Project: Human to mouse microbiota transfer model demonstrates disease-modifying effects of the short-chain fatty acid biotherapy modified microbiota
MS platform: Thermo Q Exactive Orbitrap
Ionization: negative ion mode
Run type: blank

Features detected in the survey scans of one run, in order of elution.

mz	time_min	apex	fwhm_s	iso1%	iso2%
111.0199	10.77	3.5e4	30	-	-
119.0501	10.77	3.4e4	19	-	-
852.7130	10.79	7.4e4	5	-	-
813.7301	10.79	6.3e4	16	-	-
320.9025	10.79	4.2e4	13	-	-
228.9436	10.79	3.8e4	7	-	-
1003.6648	10.80	6.1e4	20	-	-
905.6936	10.80	4.8e4	37	-	-
739.2597	10.80	4.1e4	8	-	-
150.9624	10.80	4.0e4	33	-	-
279.2487	10.80	3.9e4	14	-	-
858.7091	10.80	3.6e4	9	-	-
103.0148	10.80	3.3e4	6	-	-
492.8320	10.82	6.8e4	49	-	-
927.6791	10.82	4.7e4	44	-	-
146.0246	10.82	3.8e4	13	-	-
292.9121	10.82	3.8e4	31	-	-
361.8667	10.82	3.4e4	8	-	-
526.8341	10.83	1.3e5	51	-	-
810.7233	10.83	6.0e4	23	-	-
787.3962	10.83	4.7e4	23	-	-
221.0832	10.83	4.6e4	11	-	-
808.7504	10.83	4.2e4	13	-	-
91.6381	10.83	3.5e4	9	-	-
683.8162	10.85	5.0e4	35	-	-
725.8047	10.85	3.4e4	10	-	-
799.7294	10.87	6.1e4	25	-	-
833.7340	10.87	5.8e4	26	-	-
451.8771	10.87	4.2e4	9	-	-
110.0246	10.87	3.5e4	17	-	-
958.6743	10.87	3.5e4	11	-	-
919.6922	10.88	4.4e4	7	-	-
117.0556	10.88	3.4e4	16	-	-
292.3970	10.88	3.3e4	10	-	-
580.3127	10.90	5.9e4	23	-	-
716.7515	10.90	5.6e4	28	-	-
730.7808	10.90	4.9e4	9	-	-
1116.6323	10.91	4.8e4	30	-	-
119.0501	10.91	4.2e4	7	-	-
138.0560	10.91	3.8e4	16	-	-
135.0309	10.91	3.6e4	48	-	-
878.2075	10.91	3.5e4	12	-	-
100.9759	10.93	1.0e5	19	-	-
100.9799	10.93	8.0e4	15	-	-
800.7690	10.93	4.5e4	8	-	-
122.9510	10.93	3.5e4	29	-	-
199.1339	10.93	3.4e4	20	-	-
758.7510	10.94	7.8e4	10	-	-
166.9836	10.94	6.7e4	49	-	-
210.0795	10.94	3.6e4	18	-	-
418.3571	10.94	3.6e4	27	-	-
671.7876	10.94	3.4e4	18	-	-
739.2594	10.96	4.1e4	8	-	-
398.3608	10.96	3.7e4	7	-	-
580.8132	10.96	3.5e4	12	-	-
145.0513	10.98	1.4e5	5	-	-
163.0618	10.98	1.1e5	6	-	-
171.0663	10.98	1.1e5	47	-	-
159.0663	10.98	5.9e4	72	-	-
772.2416	10.98	4.8e4	21	-	-
747.7882	10.99	5.6e4	38	-	-
858.7095	10.99	4.2e4	8	-	-
158.9763	10.99	3.9e4	19	-	-
279.2488	10.99	3.8e4	28	-	-
238.1085	11.01	4.3e4	12	-	-
483.9473	11.01	3.3e4	16	-	-
100.9784	11.04	1.4e5	48	-	-
630.8330	11.04	6.5e4	54	-	-
144.9946	11.04	4.9e4	13	-	-
184.9509	11.04	4.4e4	23	-	-
91.6382	11.04	4.1e4	12	-	-
439.8510	11.04	4.0e4	29	-	-
178.8151	11.04	3.9e4	7	-	-
739.7611	11.04	3.8e4	13	-	-
184.9953	11.04	3.7e4	21	-	-
118.0411	11.04	3.6e4	7	-	-
932.6899	11.04	3.5e4	11	-	-
162.9541	11.04	3.3e4	8	-	-
221.0866	11.05	7.8e4	14	-	-
119.0349	11.05	7.2e4	54	-	-
165.0192	11.05	5.4e4	105	-	-
490.3056	11.05	4.7e4	59	-	-
531.2548	11.05	4.3e4	21	-	-
193.0505	11.05	3.7e4	10	-	-
294.8899	11.05	3.4e4	23	-	-
115.0029	11.05	3.4e4	10	-	-
223.7981	11.05	3.3e4	6	-	-
442.8568	11.07	1.0e5	32	-	-
614.8002	11.07	6.3e4	49	-	-
177.0978	11.07	5.9e4	10	-	-
798.8010	11.07	5.0e4	11	-	-
166.9514	11.07	4.8e4	12	-	-
187.0612	11.07	3.8e4	22	-	-
811.7614	11.08	4.0e4	6	-	-
151.0400	11.08	3.9e4	41	-	-
144.9545	11.08	3.7e4	25	-	-
238.1286	11.08	3.6e4	8	-	-
178.1010	11.10	8.6e4	10	-	-
420.8764	11.10	6.9e4	27	-	-
504.8592	11.10	6.0e4	80	-	-
